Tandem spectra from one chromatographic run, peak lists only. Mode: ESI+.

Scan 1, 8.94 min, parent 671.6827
mz <- c(78.969, 138.090, 158.963, 177.127, 226.948, 382.164, 385.841, 394.223, 396.719, 400.298, 430.917, 437.184, 491.191, 519.279, 520.386, 536.896, 539.167, 593.085, 645.285, 669.350, 669.455, 669.498)
intensity <- c(560, 586, 560, 573, 640, 573, 653, 666, 640, 813, 586, 800, 600, 560, 627, 627, 627, 586, 693, 666, 1000, 746)

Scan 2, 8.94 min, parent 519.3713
mz <- c(56.004, 185.055, 269.142, 270.314, 277.182, 320.386, 323.106, 330.127, 357.288, 379.024, 426.712, 469.045, 493.686, 505.252, 516.360)
intensity <- c(667, 603, 778, 1000, 556, 571, 556, 667, 762, 635, 746, 746, 635, 698, 667)

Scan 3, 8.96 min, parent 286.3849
mz <- c(117.067, 127.153, 149.096, 161.132, 170.956, 181.964, 183.195, 184.887, 220.934, 226.225, 226.950, 236.735, 239.231, 242.135, 243.180, 243.202, 246.793, 252.869, 258.123, 268.212, 268.297, 284.294)
intensity <- c(86, 75, 84, 81, 75, 92, 84, 88, 185, 81, 75, 95, 103, 97, 77, 123, 86, 92, 84, 77, 165, 1000)

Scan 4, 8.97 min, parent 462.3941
mz <- c(161.092, 163.047, 194.933, 203.147, 226.953, 242.291, 264.921, 391.226, 403.242, 420.231, 421.236, 422.211, 423.238, 439.290, 444.736, 460.254)
intensity <- c(555, 445, 436, 364, 336, 473, 355, 464, 355, 909, 264, 364, 436, 509, 464, 1000)

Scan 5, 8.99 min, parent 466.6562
mz <- c(117.846, 196.080, 262.025, 277.192, 278.124, 288.918, 300.211, 371.757, 423.803, 429.248, 430.291, 438.127, 457.448, 460.262, 460.308, 461.261, 462.273, 463.283, 463.430, 463.777, 464.273, 464.351)
intensity <- c(87, 79, 77, 84, 86, 75, 84, 94, 77, 84, 149, 80, 84, 84, 99, 79, 204, 414, 92, 77, 1000, 75)

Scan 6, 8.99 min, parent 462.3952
mz <- c(211.067, 221.057, 222.114, 235.131, 242.283, 269.142, 291.158, 296.866, 319.297, 339.863, 358.146, 359.228, 375.908, 399.200, 414.803, 418.145, 420.230, 438.286, 443.382, 460.259, 460.304, 460.803)
intensity <- c(251, 228, 281, 240, 257, 205, 310, 304, 234, 287, 222, 216, 205, 246, 228, 228, 924, 287, 228, 1000, 269, 251)

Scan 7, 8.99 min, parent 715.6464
mz <- c(137.091, 229.159, 242.926, 244.883, 269.129, 277.219, 288.918, 293.151, 294.939, 297.202, 301.173, 427.263, 459.220, 497.302, 498.317, 516.902, 523.473, 582.156, 654.556, 657.818, 679.167, 713.567)
intensity <- c(387, 406, 425, 368, 368, 406, 368, 406, 377, 377, 396, 415, 1000, 680, 887, 519, 614, 396, 415, 453, 434, 396)

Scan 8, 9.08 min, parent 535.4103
mz <- c(181.015, 264.266, 282.279, 315.222, 371.259, 399.936, 416.303, 417.746, 430.923, 433.245, 434.255, 435.256, 447.213, 487.692, 492.202, 506.245, 507.234, 507.267, 508.274, 532.282, 533.334, 533.378)
intensity <- c(420, 470, 630, 403, 395, 487, 445, 437, 378, 428, 378, 849, 1000, 428, 571, 714, 655, 723, 765, 437, 739, 731)

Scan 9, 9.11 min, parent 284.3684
mz <- c(100.085, 102.090, 111.117, 135.120, 149.132, 173.096, 173.827, 204.174, 216.917, 229.222, 231.138, 248.242, 250.168, 254.761, 255.101, 256.963, 258.151, 263.896, 268.295, 269.296, 273.168, 282.283)
intensity <- c(513, 513, 590, 590, 616, 590, 628, 564, 526, 602, 577, 539, 718, 782, 577, 551, 539, 526, 1000, 564, 641, 526)

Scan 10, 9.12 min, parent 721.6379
mz <- c(101.021, 109.106, 203.061, 203.183, 218.926, 285.239, 300.887, 313.267, 355.241, 367.122, 380.284, 424.175, 430.914, 445.210, 447.906, 469.274, 488.421, 497.309, 523.476, 605.436, 685.429, 689.508)
intensity <- c(354, 400, 346, 385, 331, 692, 331, 331, 338, 331, 323, 323, 392, 354, 338, 377, 516, 469, 1000, 408, 461, 377)

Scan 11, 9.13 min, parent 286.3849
mz <- c(102.088, 111.114, 139.912, 148.116, 148.133, 149.899, 157.009, 180.806, 186.188, 189.162, 201.203, 208.183, 214.232, 220.936, 235.979, 239.104, 247.136, 261.146, 264.785, 268.131, 268.299, 284.294)
intensity <- c(38, 43, 33, 38, 39, 44, 34, 37, 37, 42, 36, 35, 40, 104, 33, 34, 38, 37, 36, 39, 61, 1000)

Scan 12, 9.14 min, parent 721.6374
mz <- c(144.104, 158.962, 185.040, 209.120, 210.180, 226.951, 239.234, 243.087, 308.101, 313.275, 436.329, 458.150, 467.533, 469.282, 497.304, 498.307, 523.461, 575.458, 589.847, 595.500, 643.413, 718.546)
intensity <- c(286, 450, 286, 493, 393, 464, 293, 314, 314, 628, 314, 307, 300, 1000, 529, 293, 407, 314, 300, 300, 336, 486)

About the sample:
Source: Cyanobacteria
Instrument: maXis
Preparation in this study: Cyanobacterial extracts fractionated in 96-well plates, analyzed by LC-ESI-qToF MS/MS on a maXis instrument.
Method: LC-ESI-qToF MS/MS, maXis
Project: Cyanobacteria
MassIVE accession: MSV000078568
